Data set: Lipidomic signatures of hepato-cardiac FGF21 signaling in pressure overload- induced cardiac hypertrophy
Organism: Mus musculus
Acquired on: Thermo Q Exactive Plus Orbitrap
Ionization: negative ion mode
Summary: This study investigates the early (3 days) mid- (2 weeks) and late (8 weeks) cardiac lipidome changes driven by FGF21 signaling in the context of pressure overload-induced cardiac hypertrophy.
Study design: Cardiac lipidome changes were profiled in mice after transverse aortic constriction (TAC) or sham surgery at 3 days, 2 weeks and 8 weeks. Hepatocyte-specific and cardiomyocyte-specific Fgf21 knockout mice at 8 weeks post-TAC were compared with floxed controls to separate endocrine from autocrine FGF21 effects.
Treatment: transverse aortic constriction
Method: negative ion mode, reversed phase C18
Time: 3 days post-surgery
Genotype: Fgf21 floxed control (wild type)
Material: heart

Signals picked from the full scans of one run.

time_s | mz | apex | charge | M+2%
999 | 159.9776 | 1.3e5 | - | -
1000 | 1433.0322 | 1.1e5 | - | -
1001 | 1004.8669 | 1.0e5 | 1 | -
1001 | 224.8811 | 8.0e4 | - | -
1001 | 1458.0425 | 8.0e4 | - | -
1002 | 235.8198 | 6.6e4 | - | -
1003 | 185.9103 | 1.2e5 | - | -
1003 | 244.9531 | 1.2e5 | - | -
1003 | 1459.0474 | 6.6e4 | 1 | -
1004 | 222.8403 | 7.5e4 | - | -
1009 | 401.8814 | 1.6e5 | - | -
1009 | 221.8293 | 1.1e5 | - | -
1009 | 279.8721 | 8.3e4 | - | -
1010 | 904.8357 | 1.0e5 | 1 | -
1011 | 341.8850 | 7.2e4 | - | -
1011 | 332.9987 | 7.2e4 | - | -
1012 | 930.8514 | 9.9e4 | 1 | -
1013 | 236.8167 | 1.1e5 | - | -
1013 | 213.9104 | 9.6e4 | - | -
1013 | 294.9507 | 8.8e4 | - | -
1014 | 293.1764 | 2.0e5 | - | -
1014 | 193.8529 | 1.9e5 | - | -
1014 | 224.8810 | 1.0e5 | - | -
1014 | 275.1657 | 9.2e4 | - | -
1014 | 340.8601 | 8.7e4 | - | -
1014 | 173.0444 | 8.5e4 | - | -
1014 | 312.7695 | 8.0e4 | - | -
1014 | 202.9389 | 2.6e5 | - | -
1014 | 197.9624 | 2.3e5 | - | -
1014 | 191.8559 | 2.1e5 | - | -
1014 | 341.8581 | 1.1e5 | - | -
1014 | 173.8680 | 1.1e5 | - | -
1014 | 166.8338 | 9.2e4 | - | -
1014 | 175.8651 | 8.9e4 | - | -
1014 | 331.8294 | 7.6e4 | - | -
1014 | 314.7666 | 7.0e4 | - | -
1014 | 162.8872 | 6.9e4 | - | -
1014 | 161.8884 | 6.8e4 | - | -
1014 | 329.9024 | 6.8e4 | - | -
1014 | 244.9170 | 6.7e4 | - | -
1015 | 220.8725 | 3.0e5 | - | -
1015 | 162.8413 | 2.4e5 | - | -
1015 | 174.8279 | 2.1e5 | - | -
1015 | 164.8384 | 2.0e5 | - | -
1015 | 203.9402 | 1.5e5 | - | -
1015 | 183.8969 | 1.4e5 | - | -
1015 | 342.8558 | 1.3e5 | - | -
1015 | 261.9144 | 1.2e5 | - | -
1015 | 199.8484 | 1.1e5 | - | -
1015 | 226.9088 | 9.8e4 | - | -
1015 | 198.8963 | 9.5e4 | - | -
1015 | 174.8599 | 8.7e4 | - | -
1015 | 176.8250 | 7.9e4 | - | -
1015 | 156.8971 | 7.5e4 | - | -
1015 | 251.8854 | 6.7e4 | - | -
1015 | 332.8272 | 6.4e4 | - | -
1016 | 195.8544 | 2.8e5 | - | -
1016 | 173.8813 | 2.1e5 | - | -
1016 | 215.8454 | 1.7e5 | - | -
1016 | 314.8662 | 1.6e5 | - | -
1016 | 157.8998 | 1.2e5 | - | -
1016 | 241.8565 | 1.0e5 | - | -
1016 | 174.8262 | 1.0e5 | - | -
1016 | 200.8920 | 9.7e4 | - | -
1016 | 235.8199 | 9.0e4 | - | -
1016 | 164.8879 | 8.5e4 | - | -
1016 | 182.8606 | 7.2e4 | - | -
1016 | 210.9160 | 7.0e4 | - | -
1017 | 199.8503 | 2.4e5 | - | -
1017 | 198.9035 | 2.4e5 | - | -
1017 | 253.7939 | 1.4e5 | - | -
1017 | 185.9103 | 1.0e5 | - | -
1017 | 255.7910 | 8.0e4 | - | -
1017 | 229.8042 | 6.7e4 | - | -
1017 | 213.8650 | 6.7e4 | - | -
1017 | 246.8950 | 1.1e5 | - | -
1017 | 209.8221 | 8.2e4 | - | -
1018 | 341.9407 | 1.0e5 | - | -
1022 | 188.9972 | 7.3e4 | - | -
1025 | 218.9881 | 1.1e5 | - | -
1025 | 277.8750 | 2.4e5 | - | -
1025 | 220.8325 | 9.7e4 | - | -
1025 | 402.8817 | 6.4e4 | - | -
1027 | 164.8378 | 7.6e4 | - | -
1030 | 932.8674 | 1.4e5 | 1 | -
1033 | 294.8970 | 6.6e4 | - | -
1034 | 191.8576 | 3.2e5 | - | -
1034 | 220.8725 | 2.5e5 | - | -
1034 | 218.8770 | 2.3e5 | - | -
1034 | 217.9005 | 2.0e5 | - | -
1034 | 194.8525 | 2.0e5 | - | -
1034 | 162.8413 | 1.3e5 | - | -
1034 | 172.8309 | 1.3e5 | - | -
1034 | 164.8384 | 1.3e5 | - | -
1034 | 245.9033 | 1.2e5 | - | -
1034 | 249.8920 | 9.5e4 | - | -
1034 | 244.9532 | 9.0e4 | - | -
1034 | 177.8590 | 8.7e4 | - | -
1034 | 181.8365 | 8.1e4 | - | -
1034 | 166.8338 | 7.7e4 | - | -
1034 | 193.8529 | 1.3e5 | - | -
1034 | 185.9103 | 1.2e5 | - | -
1034 | 180.8585 | 1.2e5 | - | -
1034 | 174.8262 | 7.6e4 | - | -
1035 | 200.8920 | 1.0e5 | - | -
1036 | 353.0248 | 6.5e4 | - | -
1039 | 180.9884 | 8.6e4 | - | -
1040 | 218.9881 | 1.2e5 | - | -
1051 | 164.8384 | 9.4e4 | - | -
1056 | 443.8239 | 8.5e4 | - | -
1059 | 276.9918 | 7.8e4 | - | -
1067 | 218.9881 | 1.2e5 | - | -
1068 | 164.8384 | 6.5e4 | - | -
1069 | 321.8148 | 1.9e5 | - | -
1075 | 199.8503 | 8.2e4 | - | -
1077 | 323.8119 | 6.7e4 | - | -
1083 | 199.8503 | 7.2e4 | - | -
1085 | 218.9882 | 1.1e5 | - | -
1085 | 225.7981 | 6.8e4 | - | -
1086 | 319.8176 | 2.0e5 | - | -
1088 | 263.7725 | 1.1e5 | - | -
1089 | 160.8410 | 7.8e4 | - | -
1089 | 1190.0647 | 1.3e5 | 1 | 34
1089 | 261.7754 | 1.2e5 | - | -
1100 | 218.9882 | 1.1e5 | - | -
1101 | 162.8381 | 7.1e4 | - | -
1101 | 193.8148 | 1.2e5 | - | -
1103 | 222.8840 | 2.5e5 | - | -
1103 | 581.5276 | 9.8e4 | - | -
1105 | 179.8395 | 7.6e4 | - | -
1105 | 181.8366 | 7.6e4 | - | -
1107 | 201.8013 | 2.6e5 | - | -
1113 | 459.3278 | 9.3e4 | - | -
1114 | 505.3334 | 8.4e4 | - | -
1115 | 1326.1887 | 2.1e5 | 1 | 56
1115 | 379.2695 | 9.2e4 | - | -
1117 | 609.5586 | 9.5e4 | 1 | -
1120 | 325.1811 | 7.2e4 | - | -
1121 | 207.1384 | 1.5e5 | 1 | -
1125 | 218.9882 | 1.1e5 | - | -
1126 | 222.8841 | 2.4e5 | - | -
1126 | 265.1484 | 8.2e4 | - | -
1126 | 174.8600 | 6.8e4 | - | -
1138 | 422.3288 | 1.7e5 | 1 | -
1138 | 450.3599 | 8.0e4 | - | -
1139 | 168.8352 | 2.6e5 | - | -
1139 | 172.8293 | 2.0e5 | - | -
1139 | 187.9410 | 1.9e5 | - | -
1139 | 259.1191 | 7.6e4 | - | -
1140 | 221.0244 | 9.8e4 | - | -
1140 | 206.9720 | 1.9e5 | - | -
1140 | 308.9983 | 8.4e4 | - | -
1140 | 186.9980 | 7.7e4 | - | -
1140 | 197.0024 | 6.7e4 | - | -
1141 | 241.0104 | 1.3e5 | - | -
1141 | 355.0206 | 1.2e5 | - | -
1141 | 273.0171 | 1.1e5 | - | -
1141 | 291.0076 | 1.0e5 | - | -
1141 | 373.0113 | 1.0e5 | - | -
1141 | 323.0142 | 9.6e4 | - | -
1141 | 176.9972 | 8.2e4 | - | -
1141 | 337.0301 | 7.4e4 | - | -
1141 | 465.0187 | 6.7e4 | - | -
1142 | 226.9945 | 1.2e5 | - | -
1142 | 194.9880 | 9.5e4 | - | -
1142 | 294.9507 | 8.0e4 | - | -
1142 | 162.9977 | 7.9e4 | - | -
1142 | 383.0158 | 7.3e4 | - | -
1142 | 212.9974 | 7.1e4 | - | -
1142 | 245.0045 | 6.9e4 | - | -
1142 | 368.9998 | 6.4e4 | - | -
1142 | 395.0153 | 6.4e4 | - | -
1142 | 316.9485 | 2.1e5 | - | -
1142 | 452.9237 | 1.8e5 | - | -
1142 | 180.9723 | 1.7e5 | - | -
1142 | 588.8989 | 1.6e5 | - | -
1142 | 384.9363 | 1.5e5 | - | -
1142 | 259.0012 | 1.5e5 | - | -
1142 | 520.9108 | 1.4e5 | - | -
1142 | 656.8863 | 1.1e5 | - | -
1142 | 396.8918 | 1.1e5 | - | -
1142 | 209.0037 | 9.8e4 | - | -
1142 | 152.9958 | 8.0e4 | - | -
1142 | 415.0217 | 7.5e4 | - | -
1142 | 328.9046 | 7.4e4 | - | -
1142 | 333.0188 | 7.4e4 | - | -
1142 | 600.8545 | 6.9e4 | - | -
1142 | 305.0234 | 6.4e4 | - | -
1143 | 174.9550 | 2.2e5 | - | -
1143 | 351.0092 | 9.9e4 | - | -
1143 | 321.0185 | 7.3e4 | - | -
1143 | 215.0132 | 6.5e4 | - | -
1143 | 601.8521 | 6.5e4 | - | -
1144 | 329.9025 | 1.5e5 | - | -
1144 | 261.9144 | 1.1e5 | - | -
1144 | 235.9259 | 1.8e5 | - | -
1144 | 187.9773 | 1.0e5 | - | -
1144 | 190.9276 | 7.8e4 | - | -
1144 | 465.8768 | 7.5e4 | - | -
1145 | 226.9626 | 8.7e4 | - | -
